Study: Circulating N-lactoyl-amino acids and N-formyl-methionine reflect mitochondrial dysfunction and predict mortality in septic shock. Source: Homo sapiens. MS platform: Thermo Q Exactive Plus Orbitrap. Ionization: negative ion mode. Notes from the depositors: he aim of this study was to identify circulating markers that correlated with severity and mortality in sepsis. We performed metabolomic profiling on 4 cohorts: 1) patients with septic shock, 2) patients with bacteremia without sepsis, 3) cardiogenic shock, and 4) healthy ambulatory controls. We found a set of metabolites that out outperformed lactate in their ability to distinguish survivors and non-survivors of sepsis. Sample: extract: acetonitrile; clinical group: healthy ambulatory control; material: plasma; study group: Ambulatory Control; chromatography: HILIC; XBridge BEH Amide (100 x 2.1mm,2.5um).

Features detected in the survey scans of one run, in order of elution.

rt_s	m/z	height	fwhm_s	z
393	411.020	1.1e5	6	-
393	96.928	1.1e5	8	-
393	544.736	1.1e5	5	-
393	96.965	1.0e5	5	-
393	96.955	1.0e5	5	-
393	134.916	9.2e4	6	-
393	424.880	9.2e4	6	-
393	120.938	8.6e4	8	-
393	276.847	8.1e4	6	-
393	522.755	7.3e4	5	-
393	331.839	7.2e4	5	-
393	232.884	7.2e4	5	-
393	97.965	7.0e4	5	-
393	382.869	6.7e4	6	-
393	288.950	6.6e4	5	-
393	143.916	6.5e4	11	-
393	142.051	6.1e4	10	-
393	433.002	6.1e4	8	-
393	96.950	5.7e4	5	-
393	180.943	5.6e4	6	-
393	136.953	5.4e4	6	-
393	254.866	5.3e4	5	-
393	418.779	4.9e4	5	-
393	686.668	4.9e4	5	-
393	358.851	4.4e4	6	-
393	560.711	4.4e4	5	-
393	566.811	4.3e4	6	-
393	396.797	4.0e4	5	-
393	464.872	3.9e4	6	-
393	262.870	3.9e4	5	-
393	192.023	3.8e4	14	-
393	626.740	3.3e4	5	-
393	134.895	3.3e4	8	-
393	506.882	3.2e4	6	-
393	398.843	2.8e4	5	-
393	574.934	2.7e4	5	-
393	116.010	2.5e4	9	-
393	119.976	2.4e4	8	-
395	85.030	3.1e5	11	-
395	240.007	1.5e5	8	-
395	342.998	9.0e4	8	-
395	210.973	6.2e4	8	-
395	298.922	6.1e4	6	-
395	476.966	3.4e4	8	-
395	448.841	3.0e4	6	-
395	240.871	3.0e4	13	-
395	256.912	2.9e4	6	-
396	195.051	3.9e5	6	-
396	167.021	2.8e5	5	-
396	322.941	1.5e5	9	-
396	104.036	1.3e5	5	-
396	118.051	1.1e5	5	-
396	195.906	9.7e4	11	-
396	364.952	8.9e4	8	-
396	272.884	5.9e4	10	-
396	404.944	5.6e4	8	-
396	446.955	4.6e4	8	-
396	236.078	4.5e4	10	-
396	192.912	3.8e4	9	-
396	118.918	3.8e4	14	-
396	470.916	3.4e4	8	-
396	236.953	3.1e4	13	-
396	156.998	3.1e4	16	-
396	322.884	2.9e4	6	-
397	132.021	4.3e4	21	-
397	123.020	2.7e4	16	-
401	347.004	2.7e5	19	-
401	87.032	2.2e5	8	-
401	935.194	1.9e5	9	-
401	101.048	1.8e5	6	-
401	346.001	1.2e5	7	-
401	123.545	1.1e5	7	-
401	227.087	9.9e4	18	-
401	116.035	9.8e4	10	-
402	292.101	4.6e5	8	-
402	114.056	4.3e5	7	-
402	86.025	3.4e5	6	-
402	157.098	3.2e5	8	-
402	342.000	2.9e5	28	-
402	625.114	2.6e5	7	-
402	292.251	2.5e5	7	-
402	201.088	2.0e5	8	-
402	174.041	1.9e5	8	-
402	73.023	1.5e5	8	-
402	102.020	1.5e5	7	-
402	272.033	1.3e5	7	-
402	636.085	1.3e5	8	-
402	171.078	1.2e5	7	-
402	185.093	1.1e5	8	-
402	173.057	1.0e5	8	-
403	159.114	5.6e5	8	-
403	85.005	5.3e5	9	-
403	328.830	4.9e5	6	-
403	505.040	4.4e5	3	-
403	681.049	4.1e5	8	1
403	369.061	4.0e5	8	-
403	168.007	4.0e5	5	-
403	337.021	3.9e5	6	-
403	989.105	3.8e5	6	-
403	82.259	3.8e5	6	-
